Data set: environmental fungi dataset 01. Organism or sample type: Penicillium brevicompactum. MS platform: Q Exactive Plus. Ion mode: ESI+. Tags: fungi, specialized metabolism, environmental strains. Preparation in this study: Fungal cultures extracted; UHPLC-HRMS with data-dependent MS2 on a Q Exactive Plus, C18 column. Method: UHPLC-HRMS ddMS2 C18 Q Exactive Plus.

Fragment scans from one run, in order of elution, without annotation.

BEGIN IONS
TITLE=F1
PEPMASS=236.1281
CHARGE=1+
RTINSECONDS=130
70.0659 2
86.0965 1
107.0496 3
121.0651 2
145.0647 6
145.1008 1
149.0957 1
155.0851 1
161.0596 3
173.0959 2
175.0750 1
177.0907 5
189.0906 1
201.0909 37
207.1011 2
219.1014 53
236.1280 100
END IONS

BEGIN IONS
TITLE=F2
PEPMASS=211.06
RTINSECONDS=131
68.9979 2
69.0704 2
70.0659 13
86.0970 18
91.0546 2
97.0651 1
98.0605 8
109.0651 1
119.0493 8
123.0442 2
137.0597 7
138.1274 1
147.0441 4
151.1118 2
165.0546 66
167.0702 1
183.1492 2
193.0495 100
END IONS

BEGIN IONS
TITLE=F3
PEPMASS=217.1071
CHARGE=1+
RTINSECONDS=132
55.0550 17
59.0500 2
70.0657 2
83.0498 30
85.0654 3
87.0446 2
89.0238 3
89.0603 15
101.0601 16
111.0444 56
113.0599 4
127.0754 4
129.0547 19
155.0702 82
173.0132 3
173.0808 94
199.0964 11
217.1069 100
END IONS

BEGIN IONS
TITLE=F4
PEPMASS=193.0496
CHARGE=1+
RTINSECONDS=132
68.9978 3
81.0704 1
91.0547 6
97.0654 1
109.0653 2
119.0493 14
123.0444 1
137.0597 8
147.0441 5
150.0309 3
151.0391 1
165.0546 100
175.0389 3
193.0495 39
END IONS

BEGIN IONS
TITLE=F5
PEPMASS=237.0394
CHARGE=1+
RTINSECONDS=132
55.9353 2
107.0493 1
135.0441 17
163.0389 81
183.9120 2
191.0338 100
201.9233 2
202.0944 1
203.9386 1
213.9226 6
220.1043 2
231.9334 1
237.0392 27
END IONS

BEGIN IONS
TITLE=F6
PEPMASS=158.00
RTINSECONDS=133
60.9871 1
63.0029 1
65.9115 1
78.9977 15
97.0081 49
106.9923 28
111.0235 2
121.0076 2
125.0027 100
139.0183 6
148.0185 2
158.0027 3
END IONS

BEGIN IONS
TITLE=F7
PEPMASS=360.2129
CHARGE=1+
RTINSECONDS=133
69.0706 3
70.0659 17
84.0812 2
86.0970 59
88.0399 8
98.0242 2
116.0710 3
120.0814 2
132.1021 9
138.0913 3
141.1024 6
156.1022 10
183.1129 6
184.0962 2
201.1234 100
213.1231 2
229.1183 69
360.2124 8
END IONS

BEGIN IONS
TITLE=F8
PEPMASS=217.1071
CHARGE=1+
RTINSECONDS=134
55.0551 16
59.0499 3
70.0658 3
83.0498 37
89.0238 4
89.0602 16
98.0603 4
99.0445 3
101.0602 15
111.0444 63
113.0599 5
127.0754 6
129.0547 19
155.0702 81
173.0130 4
173.0808 90
199.0969 13
217.1069 100
END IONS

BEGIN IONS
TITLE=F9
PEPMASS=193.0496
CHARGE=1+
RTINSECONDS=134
68.9978 3
81.0704 2
91.0548 6
95.0498 1
109.0649 2
119.0494 14
123.0445 2
133.1011 1
137.0598 7
147.0441 5
150.0312 3
151.0388 2
165.0546 100
175.0386 2
193.0495 47
END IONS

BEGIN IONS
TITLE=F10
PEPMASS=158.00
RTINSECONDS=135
60.9871 1
78.9977 15
97.0081 48
106.9923 28
111.0236 2
121.0074 2
125.0026 100
139.0182 6
148.0185 2
158.0025 2
END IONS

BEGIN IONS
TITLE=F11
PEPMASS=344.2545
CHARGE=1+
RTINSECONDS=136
55.0550 3
69.0706 6
70.0659 3
72.0815 42
86.0970 100
132.1018 3
185.1647 55
199.1805 6
213.1595 66
227.1746 8
231.1708 7
245.1861 4
302.9832 1
344.2538 9
END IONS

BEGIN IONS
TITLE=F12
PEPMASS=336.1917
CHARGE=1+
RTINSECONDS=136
69.0704 8
70.0659 3
72.0808 2
75.0560 15
86.0970 66
103.0547 2
120.0809 52
143.1179 100
161.8929 2
166.0862 44
171.1127 47
189.1243 2
197.9559 1
210.1115 2
223.1087 2
262.3171 2
272.0995 3
336.1918 6
END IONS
